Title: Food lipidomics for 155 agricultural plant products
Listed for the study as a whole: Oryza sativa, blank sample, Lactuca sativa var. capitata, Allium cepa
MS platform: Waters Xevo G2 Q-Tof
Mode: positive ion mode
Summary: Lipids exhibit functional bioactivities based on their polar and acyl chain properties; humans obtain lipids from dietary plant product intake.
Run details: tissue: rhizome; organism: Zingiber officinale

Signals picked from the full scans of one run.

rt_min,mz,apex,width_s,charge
9.54,129.107,3.6e2,3,-
9.55,694.632,8.4e2,2,-
9.55,188.957,7.1e2,2,-
9.55,695.455,3.7e2,3,-
9.55,759.561,3.7e2,2,-
9.55,980.701,3.2e2,4,-
9.56,156.138,6.4e2,1,-
9.56,190.959,7.2e2,4,-
9.56,968.853,4.4e2,3,-
9.56,436.352,3.5e2,2,-
9.57,887.656,5.4e2,4,-
9.57,171.147,4.8e2,1,-
9.57,338.345,4.7e2,2,-
9.57,169.135,9.6e2,2,-
9.57,892.821,6.8e2,3,-
9.57,999.742,6.4e2,3,-
9.58,188.961,6.1e2,6,-
9.58,984.718,3.9e2,2,-
9.58,690.503,1.1e3,6,-
9.59,879.146,6.6e2,4,1
9.59,691.516,5.0e2,8,-
9.59,930.850,5.0e2,2,-
9.59,142.123,3.5e2,5,-
9.60,1015.751,5.1e2,2,-
9.60,576.508,4.6e2,4,-
9.60,695.476,4.2e2,2,-
9.60,575.498,7.5e2,3,-
9.60,183.148,6.2e2,2,-
9.61,958.877,5.7e2,5,-
9.61,930.833,4.9e2,3,-
9.61,695.444,4.8e2,2,-
9.61,129.105,4.3e2,3,-
9.61,392.280,4.0e2,2,-
9.61,188.958,8.6e2,2,-
9.61,1006.710,6.0e2,2,-
9.61,183.152,4.9e2,3,-
9.61,930.866,4.0e2,1,-
9.61,716.518,3.5e2,2,-
9.61,575.505,8.6e2,5,-
9.61,887.636,4.9e2,3,-
9.62,956.866,1.7e3,5,1
9.62,149.019,5.5e2,1,-
9.62,673.476,3.3e2,5,1
9.63,391.283,1.2e3,4,1
9.63,690.519,1.1e3,2,-
9.64,715.504,5.5e2,4,-
9.64,111.087,3.8e2,3,-
9.64,878.651,3.6e2,2,-
9.64,998.721,5.6e2,8,-
9.64,980.707,4.5e2,3,-
9.65,957.821,3.4e2,4,-
9.65,147.933,1.0e3,2,-
9.65,782.571,5.2e2,1,-
9.65,139.124,4.9e2,3,-
9.65,167.033,4.0e2,6,-
9.66,171.148,6.8e2,1,-
9.66,918.837,3.5e2,1,1
9.66,111.096,3.6e2,3,-
9.67,918.869,4.6e2,2,-
9.67,714.501,9.3e2,5,-
9.67,716.517,4.6e2,2,-
9.68,450.357,3.6e2,2,-
9.68,137.110,3.4e2,4,-
9.68,690.509,1.1e3,4,-
9.68,576.500,3.6e2,5,-
9.69,758.582,5.2e2,1,1
9.69,999.720,4.4e2,1,-
9.69,1431.152,4.2e2,2,-
9.69,919.852,3.8e2,2,-
9.69,715.515,3.6e2,3,-
9.69,918.823,3.6e2,2,-
9.69,980.731,3.5e2,2,-
9.70,125.106,5.6e2,3,-
9.70,114.094,5.5e2,2,-
9.70,690.502,1.1e3,3,-
9.70,716.506,5.4e2,1,-
9.70,1431.134,4.7e2,1,-
9.70,183.152,4.1e2,2,-
9.71,111.093,6.8e2,2,-
9.72,149.025,8.9e2,7,-
9.72,129.101,3.6e2,6,-
9.72,427.374,5.4e2,4,-
9.72,1430.153,5.1e2,4,-
9.72,279.166,3.2e2,2,-
9.73,188.961,4.0e2,2,-
9.73,391.285,1.4e3,4,-
9.73,301.218,3.4e2,2,-
9.74,881.854,3.3e2,3,-
9.74,880.827,6.4e2,2,-
9.74,1012.740,3.4e2,2,-
9.74,715.513,3.4e2,2,-
9.75,427.380,5.4e2,4,-
9.75,207.157,3.3e2,2,-
9.75,718.537,3.2e2,3,-
9.76,714.521,6.2e2,2,-
9.76,691.507,4.8e2,3,-
9.76,880.840,3.7e2,1,-
9.76,999.735,6.4e2,4,-
9.76,183.151,5.9e2,9,-
9.76,392.293,3.8e2,1,-
